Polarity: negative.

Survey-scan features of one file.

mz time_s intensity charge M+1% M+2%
1197.911 994 1.6e1 - - -
118.928 994 1.3e1 - - -
966.816 995 5.2e1 - - -
740.346 995 4.6e1 - - -
1195.873 995 2.7e1 - - -
395.265 995 2.3e1 - - -
655.502 995 4.5e1 - - -
925.629 995 2.5e1 - - -
742.368 995 1.8e1 - - -
1048.783 995 1.8e1 - - -
575.824 995 1.7e1 - - -
783.422 995 1.4e1 - - -
1155.837 995 1.3e1 - - -
551.255 996 3.1e1 - - -
899.708 996 1.6e1 - - -
437.350 996 5.0e1 - - -
951.773 996 3.0e1 - - -
919.700 996 2.0e1 - - -
1210.893 996 1.9e1 - - -
1148.861 997 6.3e1 - - -
846.620 997 4.9e1 - - -
686.500 997 3.8e1 - - -
719.551 997 1.7e1 - - -
1091.863 997 3.7e1 - - -
925.234 997 2.5e1 - - -
574.735 997 2.1e1 - - -
102.936 997 2.1e1 - - -
1050.798 997 2.0e1 - - -
182.991 997 1.6e1 - - -
1061.785 997 1.1e1 - - -
438.357 998 2.0e1 - - -
1101.818 999 3.8e1 - - -
423.325 999 3.1e1 - - -
909.712 999 2.9e1 - - -
997.800 999 2.6e1 - - -
657.415 999 2.0e1 - - -
1011.837 999 1.9e1 - - -
725.525 999 1.9e1 - - -
222.842 999 1.8e1 - - -
136.898 999 1.6e1 - - -
713.180 999 3.0e1 - - -
549.470 999 2.5e1 - - -
926.209 999 2.0e1 - - -
642.432 999 1.7e1 - - -
832.627 1000 3.1e1 - - -
759.633 1000 2.6e1 - - -
890.698 1000 2.0e1 - - -
118.931 1000 1.1e1 - - -
293.183 1000 4.3e1 - - -
134.895 1000 2.7e1 - - -
466.343 1001 4.1e1 - - -
114.939 1001 2.8e1 - - -
671.531 1001 2.3e1 - - -
1109.852 1001 1.8e1 - - -
1233.864 1001 1.4e1 - - -
1353.993 1001 1.3e1 - - -
1090.811 1001 2.2e1 - - -
1181.843 1001 1.4e1 - - -
466.350 1002 5.1e1 - - -
904.688 1002 4.8e1 - - -
1033.766 1002 3.0e1 - - -
943.703 1002 2.6e1 - - -
909.742 1002 2.2e1 - - -
910.714 1002 2.1e1 - - -
1265.885 1002 1.1e1 - - -
1055.785 1002 1.0e1 - - -
1129.860 1002 3.6e1 1 75 -
871.659 1002 3.0e1 - - -
1012.821 1002 2.6e1 - - -
656.505 1002 2.4e1 - - -
1212.905 1002 2.3e1 - - -
102.934 1002 2.3e1 - - -
1171.861 1002 1.2e1 - - -
831.624 1003 5.0e1 - - -
1136.870 1003 4.2e1 1 98 -
1092.839 1003 3.9e1 - - -
832.646 1003 3.1e1 - - -
1021.740 1003 2.1e1 - - -
1146.874 1003 2.0e1 - - -
1019.782 1003 1.6e1 - - -
1224.876 1003 1.5e1 - - -
263.170 1003 1.0e1 - - -
1149.869 1003 5.6e1 - - -
395.267 1003 3.4e1 - - -
993.791 1003 2.9e1 - - -
1145.855 1003 2.9e1 - - -
1162.864 1003 2.6e1 - - -
929.706 1003 1.8e1 - - -
1108.863 1004 6.5e1 - - -
1131.868 1004 3.8e1 - - -
822.627 1004 2.6e1 - - -
681.519 1004 2.3e1 - - -
1175.847 1004 2.2e1 - - -
1034.780 1004 1.9e1 - - -
1102.846 1004 4.6e1 - - -
134.900 1004 2.5e1 - - -
182.989 1004 1.3e1 - - -
1143.839 1005 2.9e1 - - -
929.667 1005 2.3e1 - - -
1071.799 1005 1.3e1 - - -
